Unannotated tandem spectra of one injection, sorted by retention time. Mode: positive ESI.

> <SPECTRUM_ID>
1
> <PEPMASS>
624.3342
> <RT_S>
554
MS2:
135.0800[3034]
157.0635[2308]
209.1166[1968]
221.1196[3523]
228.1486[4707]
265.1794[1692]
343.2253[1525]
359.2187[1421]
403.2458[2597]
452.2173[1769]
475.9875[1305]
545.2546[2430]
622.0287[9999]
624.3344[7856]
END

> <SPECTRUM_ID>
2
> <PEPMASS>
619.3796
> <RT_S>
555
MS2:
116.0542[3542]
135.0815[3261]
172.1158[9999]
173.1210[2651]
220.0829[4165]
221.1187[5209]
230.1415[1560]
265.1783[2434]
277.1800[1560]
393.9712[2231]
395.9702[1498]
476.0001[1669]
540.0086[2824]
545.2543[2903]
END

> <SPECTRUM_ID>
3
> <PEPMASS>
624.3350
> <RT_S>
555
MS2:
135.0801[1339]
157.0620[1676]
221.1185[1661]
228.1467[2063]
255.1743[1361]
359.2185[1246]
393.9705[1268]
403.2435[1282]
452.2212[1346]
535.2772[1196]
545.2482[1870]
558.0150[2048]
622.0282[9999]
624.3357[4184]
END

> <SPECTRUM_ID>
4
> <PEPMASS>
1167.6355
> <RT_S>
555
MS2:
135.0795[827]
173.0938[513]
309.2052[790]
310.2359[591]
325.1798[579]
326.1825[477]
593.3560[519]
597.3638[724]
610.3147[392]
627.3802[622]
1164.6642[380]
1165.6945[489]
1167.6370[9999]
END

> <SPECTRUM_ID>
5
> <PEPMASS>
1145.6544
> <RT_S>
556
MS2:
135.0805[4748]
173.0960[2021]
253.1423[1197]
309.2058[9999]
310.2093[1012]
325.1789[4938]
326.1798[1877]
327.1922[1293]
457.2339[1133]
593.3436[2297]
594.3450[1120]
609.3188[1742]
877.4833[1918]
1145.6522[1542]
END

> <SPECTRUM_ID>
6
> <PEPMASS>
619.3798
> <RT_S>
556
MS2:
116.0507[3877]
135.0797[4455]
172.1167[5541]
220.0798[7099]
221.0815[2754]
221.1154[3840]
252.9350[3078]
288.9280[3515]
353.9542[3586]
393.9671[4455]
413.9901[2827]
476.0006[3008]
477.9892[3332]
540.0098[9999]
END

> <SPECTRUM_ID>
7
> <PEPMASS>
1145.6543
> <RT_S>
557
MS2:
135.0800[4558]
136.0827[1010]
173.0957[3376]
309.2065[9999]
310.2082[1388]
325.1784[5283]
326.1830[1209]
327.1944[1150]
457.2363[1234]
593.3445[3510]
609.3196[1411]
877.4855[2661]
878.4918[1019]
1145.6555[1658]
END

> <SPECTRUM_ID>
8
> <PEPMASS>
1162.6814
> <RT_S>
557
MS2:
135.0801[5624]
159.0830[1660]
173.0959[3156]
191.1068[2387]
253.1418[2634]
309.2066[9999]
325.1812[4611]
326.1824[2315]
457.2353[1987]
593.3488[2654]
609.3210[2900]
1145.6525[2315]
1159.5544[1998]
1162.6840[2479]
END

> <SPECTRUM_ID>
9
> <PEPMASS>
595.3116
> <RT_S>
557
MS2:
135.0807[1561]
136.0875[536]
149.0948[528]
265.1831[857]
266.1837[505]
450.2299[1102]
450.7385[842]
457.2446[612]
516.7708[505]
533.2524[1278]
534.2568[1194]
593.2753[9999]
595.3151[1522]
END

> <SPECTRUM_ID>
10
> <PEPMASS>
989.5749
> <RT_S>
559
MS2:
116.0534[624]
172.1147[2868]
174.1150[284]
300.1399[543]
415.1886[9999]
416.1926[2505]
416.2407[319]
417.1870[1924]
418.1955[292]
597.3754[4919]
598.3792[2329]
599.3834[616]
600.3873[259]
END

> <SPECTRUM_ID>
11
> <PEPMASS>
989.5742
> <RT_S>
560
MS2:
116.0533[539]
172.1152[2035]
174.1106[728]
243.0757[424]
300.1427[409]
415.1881[9999]
415.2774[489]
416.1912[2578]
417.1837[1640]
418.2256[404]
597.3746[5766]
598.3781[2463]
599.3799[903]
END

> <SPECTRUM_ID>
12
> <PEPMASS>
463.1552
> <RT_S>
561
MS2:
108.0778[453]
211.1158[561]
243.0708[972]
402.1995[504]
421.2498[770]
463.1544[9999]
END

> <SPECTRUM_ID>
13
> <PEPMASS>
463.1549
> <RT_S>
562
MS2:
137.0778[356]
150.0876[309]
150.1247[562]
169.1022[483]
194.1145[980]
210.0923[825]
243.0710[4233]
244.0735[698]
245.0699[703]
261.0816[474]
319.1726[413]
376.1660[370]
399.2118[333]
463.1560[9999]
END

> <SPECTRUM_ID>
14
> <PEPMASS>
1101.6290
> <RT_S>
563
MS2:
135.0804[7050]
173.0969[2102]
191.1068[1617]
265.1798[9999]
266.1827[1971]
309.2063[3706]
325.1797[5063]
327.1954[1449]
549.3198[1479]
593.3489[2151]
833.4608[1842]
834.4626[1578]
877.4850[1345]
1101.6288[1581]
END

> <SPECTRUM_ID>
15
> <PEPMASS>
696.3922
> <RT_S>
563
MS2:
175.0962[767]
199.0902[507]
210.0887[484]
243.0743[1356]
463.1551[1601]
464.1554[984]
465.1504[954]
491.2966[9999]
491.3754[834]
492.3005[2563]
493.3034[581]
694.4581[529]
696.3922[5239]
END

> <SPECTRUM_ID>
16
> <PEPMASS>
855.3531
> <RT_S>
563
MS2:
150.1234[644]
210.0902[713]
233.1540[8993]
234.1573[2873]
243.0715[5209]
277.1811[1772]
278.1818[969]
415.1855[1295]
463.1533[9999]
464.1584[2783]
465.1539[2036]
466.1552[755]
852.5821[4362]
853.5849[2646]
END

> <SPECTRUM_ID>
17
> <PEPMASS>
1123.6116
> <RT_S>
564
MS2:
135.0816[1083]
136.0828[497]
173.0948[517]
265.1794[1136]
266.1841[749]
309.2031[566]
325.1790[573]
326.1826[740]
327.1907[412]
458.2263[438]
549.3174[821]
610.3265[419]
1119.6632[422]
1123.6130[9999]
END

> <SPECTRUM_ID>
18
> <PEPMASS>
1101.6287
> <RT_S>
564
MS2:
135.0811[5668]
173.0963[2386]
209.1159[1277]
265.1788[9999]
266.1815[1467]
309.2053[4338]
325.1797[5786]
326.1821[1125]
549.3184[1971]
593.3467[1717]
833.4648[1534]
834.4595[1261]
877.4888[1539]
1101.6311[1489]
END

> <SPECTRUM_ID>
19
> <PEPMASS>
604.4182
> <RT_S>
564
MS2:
431.2699[762]
604.4183[9999]
END

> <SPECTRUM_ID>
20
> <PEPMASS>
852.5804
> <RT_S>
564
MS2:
172.1164[452]
233.1550[9999]
234.1566[2683]
235.1609[734]
243.0710[2347]
277.1807[1766]
278.1795[471]
321.2296[416]
415.1873[660]
463.1524[3759]
489.2922[385]
490.3062[935]
852.5805[2519]
END

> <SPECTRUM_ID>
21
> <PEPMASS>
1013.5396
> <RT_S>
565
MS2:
107.0487[1160]
133.0644[1438]
135.0808[8310]
136.0848[2077]
173.0958[2352]
191.1066[1226]
209.1176[9999]
210.1203[1994]
221.1179[2119]
265.1796[7162]
325.1796[9320]
326.1847[2281]
327.1929[1896]
1013.5424[1567]
END

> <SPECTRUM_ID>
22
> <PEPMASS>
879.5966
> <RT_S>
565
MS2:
104.0160[240]
160.0780[348]
172.1156[233]
216.0943[222]
216.1424[9999]
217.1468[1401]
218.1378[522]
233.1908[211]
415.1885[1244]
416.1888[407]
489.2942[251]
879.5939[1265]
END

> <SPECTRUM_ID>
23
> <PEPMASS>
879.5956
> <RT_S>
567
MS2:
160.0784[410]
172.1097[262]
216.1416[9999]
217.1452[1321]
218.1411[497]
233.1898[433]
415.1860[1578]
416.1944[319]
879.6008[1803]
END

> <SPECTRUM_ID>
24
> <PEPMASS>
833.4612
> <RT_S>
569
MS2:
135.0822[877]
136.0883[391]
160.0808[419]
172.1184[245]
173.0969[249]
184.0715[476]
216.1420[9999]
217.1429[926]
218.1404[284]
325.1772[586]
609.3295[295]
831.5324[277]
833.4600[547]
END

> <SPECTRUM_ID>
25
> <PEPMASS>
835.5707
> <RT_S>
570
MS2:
135.0802[249]
160.0795[239]
184.0735[385]
216.1420[9999]
217.1454[1181]
218.1396[484]
835.5736[1087]
END

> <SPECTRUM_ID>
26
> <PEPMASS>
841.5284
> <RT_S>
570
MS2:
184.0721[600]
216.1418[3677]
217.1452[1950]
218.1382[2062]
219.1429[507]
625.3876[1845]
626.3783[798]
651.4054[2022]
652.4095[672]
837.4515[554]
838.5695[573]
839.4473[540]
841.5283[9999]
END

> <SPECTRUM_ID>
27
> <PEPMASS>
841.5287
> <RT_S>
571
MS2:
135.0797[783]
173.1318[481]
216.1422[2823]
217.1460[2577]
218.1365[2522]
219.1366[687]
625.3939[1484]
626.3875[1442]
651.4069[2109]
652.4071[921]
837.5667[508]
838.5689[797]
841.5281[9999]
END

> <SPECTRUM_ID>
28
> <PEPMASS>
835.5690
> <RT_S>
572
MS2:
160.0791[271]
184.0751[351]
216.1117[488]
216.1415[9999]
217.1462[2363]
218.1432[827]
219.1379[492]
835.5717[1567]
END

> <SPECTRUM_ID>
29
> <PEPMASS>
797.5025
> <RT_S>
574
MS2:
184.0735[1515]
196.0724[520]
216.1420[1627]
217.1422[1333]
218.1363[1359]
219.1392[785]
581.3649[2433]
582.3745[1214]
607.3778[1833]
608.3834[1012]
609.3782[694]
793.5416[653]
795.5959[314]
797.5035[9999]
END

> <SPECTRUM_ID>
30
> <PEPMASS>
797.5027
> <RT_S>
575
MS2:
184.0725[930]
196.0691[655]
216.1418[2542]
217.1438[1639]
218.1393[1103]
219.1406[846]
581.3640[3872]
582.3683[744]
607.3796[2475]
608.3834[1258]
609.3865[576]
793.5374[545]
795.5524[443]
797.5022[9999]
END

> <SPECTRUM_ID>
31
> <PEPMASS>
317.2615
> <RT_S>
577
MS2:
118.0692[854]
128.1413[2044]
129.1459[405]
156.1376[835]
315.1715[525]
317.2622[9999]
END

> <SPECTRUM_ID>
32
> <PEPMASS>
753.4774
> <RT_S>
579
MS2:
216.1406[1787]
217.1448[703]
218.1367[1406]
219.1433[667]
325.1798[234]
537.3393[3214]
538.3445[1345]
539.3483[369]
563.3543[3790]
564.3590[940]
565.3661[504]
749.5169[237]
751.4200[247]
753.4768[9999]
END

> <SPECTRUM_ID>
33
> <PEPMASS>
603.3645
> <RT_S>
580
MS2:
213.1081[558]
260.2456[491]
460.2260[699]
547.2667[565]
586.4315[692]
600.3877[655]
601.3530[499]
601.4241[625]
603.3671[9999]
END

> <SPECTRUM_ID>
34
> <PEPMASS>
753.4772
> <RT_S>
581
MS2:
216.1405[2357]
217.1430[2142]
218.1384[2081]
219.1404[622]
537.3408[4631]
538.3417[1045]
538.3952[408]
563.3572[3922]
563.4339[622]
564.3546[1407]
692.4559[459]
749.4282[342]
751.5367[586]
753.4772[9999]
END

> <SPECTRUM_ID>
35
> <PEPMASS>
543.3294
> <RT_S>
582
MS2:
189.0893[457]
274.1270[770]
295.1860[429]
350.2473[566]
507.4660[477]
540.3350[620]
540.3975[845]
541.3942[504]
541.5391[757]
543.3273[9999]
END

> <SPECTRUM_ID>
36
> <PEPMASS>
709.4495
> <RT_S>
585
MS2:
216.1421[2428]
217.1429[857]
218.1387[1224]
219.1411[898]
315.1888[673]
493.3153[4073]
494.3201[1524]
495.3186[462]
519.3293[2564]
520.3394[1312]
521.3344[496]
706.4681[952]
707.5472[734]
709.4489[9999]
END

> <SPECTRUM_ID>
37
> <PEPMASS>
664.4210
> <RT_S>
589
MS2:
200.1653[294]
216.1429[975]
217.1438[997]
218.1366[1405]
447.2599[341]
449.2842[3047]
450.2894[796]
451.2922[298]
475.3029[1929]
476.3091[656]
662.4359[405]
664.4218[9999]
END

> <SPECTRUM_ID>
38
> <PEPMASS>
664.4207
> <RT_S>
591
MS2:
200.1650[410]
216.1405[1138]
217.1459[1251]
218.1392[1422]
219.1378[552]
301.2199[563]
447.2589[734]
449.2850[7104]
450.2925[1570]
451.2919[455]
475.3024[3930]
476.3050[1058]
477.3113[444]
664.4236[9999]
END

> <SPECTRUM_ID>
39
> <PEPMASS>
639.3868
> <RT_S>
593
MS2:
583.3227[1412]
584.3215[530]
639.3868[9999]
END

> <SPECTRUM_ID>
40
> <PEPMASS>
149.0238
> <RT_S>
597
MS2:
121.0273[1891]
149.0233[9999]
END

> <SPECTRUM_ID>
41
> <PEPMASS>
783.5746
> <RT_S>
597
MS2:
301.1412[434]
393.2988[9999]
394.3013[2123]
395.3033[332]
413.2671[4426]
414.2697[1190]
END

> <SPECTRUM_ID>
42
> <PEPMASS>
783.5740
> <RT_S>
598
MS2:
184.0751[282]
301.1419[394]
393.2973[9999]
394.3004[1725]
395.3047[339]
413.2657[4296]
414.2692[1102]
END

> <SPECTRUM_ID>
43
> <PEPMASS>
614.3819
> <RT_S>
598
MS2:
149.0220[5976]
216.1407[2863]
263.0587[3264]
301.0013[3491]
302.9954[2793]
316.1237[3161]
319.0101[4558]
326.9814[3069]
337.0218[3286]
339.0196[2658]
344.9902[5000]
457.1140[3171]
459.1141[3059]
614.3831[9999]
END

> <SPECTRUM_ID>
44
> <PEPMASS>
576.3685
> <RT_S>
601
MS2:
218.1364[617]
298.1404[576]
361.2387[3335]
362.2381[1359]
387.2519[1329]
388.2529[510]
413.2644[510]
414.2680[493]
576.3699[9999]
END

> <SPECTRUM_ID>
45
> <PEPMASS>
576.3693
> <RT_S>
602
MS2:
131.0863[434]
187.0988[641]
216.1416[875]
217.1428[688]
257.2257[975]
274.2522[428]
275.2369[701]
361.2364[4870]
362.2395[1048]
387.2483[2578]
388.2565[594]
558.5250[928]
559.5253[701]
576.3708[9999]
END

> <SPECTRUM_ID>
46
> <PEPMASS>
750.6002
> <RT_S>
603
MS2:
171.0057[201]
189.0176[598]
216.1382[351]
301.1420[1053]
360.3259[361]
413.2659[9999]
414.2690[2759]
415.2708[685]
748.5728[201]
END

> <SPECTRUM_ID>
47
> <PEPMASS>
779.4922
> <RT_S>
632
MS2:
208.1345[552]
505.3399[528]
649.3660[668]
724.4279[701]
779.4923[9999]
END

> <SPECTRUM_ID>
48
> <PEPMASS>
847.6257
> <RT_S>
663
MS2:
115.0751[503]
277.2176[496]
311.2928[1046]
312.3004[1377]
389.2453[519]
665.4436[519]
679.4296[991]
779.5875[543]
843.6796[1637]
844.6663[598]
845.6786[511]
847.6251[9999]
END

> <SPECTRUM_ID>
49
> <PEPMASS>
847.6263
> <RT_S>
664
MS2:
311.2968[1704]
312.2970[1478]
377.2393[721]
791.4518[713]
792.4391[779]
843.6864[583]
844.6749[1260]
847.6265[9999]
END

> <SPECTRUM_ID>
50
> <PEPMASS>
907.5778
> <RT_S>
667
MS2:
173.1185[623]
330.2223[494]
375.2495[487]
607.4009[547]
851.5221[859]
903.5496[1027]
904.7293[547]
905.6861[517]
907.5790[9999]
END

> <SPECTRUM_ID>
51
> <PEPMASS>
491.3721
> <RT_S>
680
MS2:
242.2900[1310]
471.7989[1019]
491.3745[9999]
END

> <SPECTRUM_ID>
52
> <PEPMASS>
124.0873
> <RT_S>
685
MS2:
107.0610[548]
124.0876[9999]
END

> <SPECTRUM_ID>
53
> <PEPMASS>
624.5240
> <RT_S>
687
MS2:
216.1407[3836]
415.9675[1993]
540.0020[1751]
622.0264[8381]
622.5319[1360]
624.5220[9999]
END

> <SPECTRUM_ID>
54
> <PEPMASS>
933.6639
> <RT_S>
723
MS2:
165.0947[484]
277.2183[431]
278.2180[462]
309.2787[2263]
310.2839[1908]
311.2816[399]
475.3110[337]
707.4669[399]
929.7059[1744]
930.7134[302]
931.5467[351]
931.6382[475]
931.7208[319]
933.6636[9999]
END

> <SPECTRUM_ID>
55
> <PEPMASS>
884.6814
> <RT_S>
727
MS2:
121.0625[526]
133.0888[451]
147.0784[703]
233.1856[1406]
234.1928[615]
277.2145[1243]
309.2793[9999]
310.2814[1871]
311.2900[831]
321.2419[464]
335.2907[464]
353.3029[535]
609.2671[535]
884.6827[5185]
END

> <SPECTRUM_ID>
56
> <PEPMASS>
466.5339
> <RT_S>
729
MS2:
464.2007[543]
466.5338[9999]
END

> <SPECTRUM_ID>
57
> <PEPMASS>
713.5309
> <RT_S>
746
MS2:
268.1157[841]
505.3255[552]
711.4255[909]
713.5322[9999]
END

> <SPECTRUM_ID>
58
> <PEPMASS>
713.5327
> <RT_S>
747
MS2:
709.5836[437]
713.5327[9999]
END

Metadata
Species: Cyanobacteria
Mass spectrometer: maXis
Dataset: Cyanobacteria Plate 32 33 34
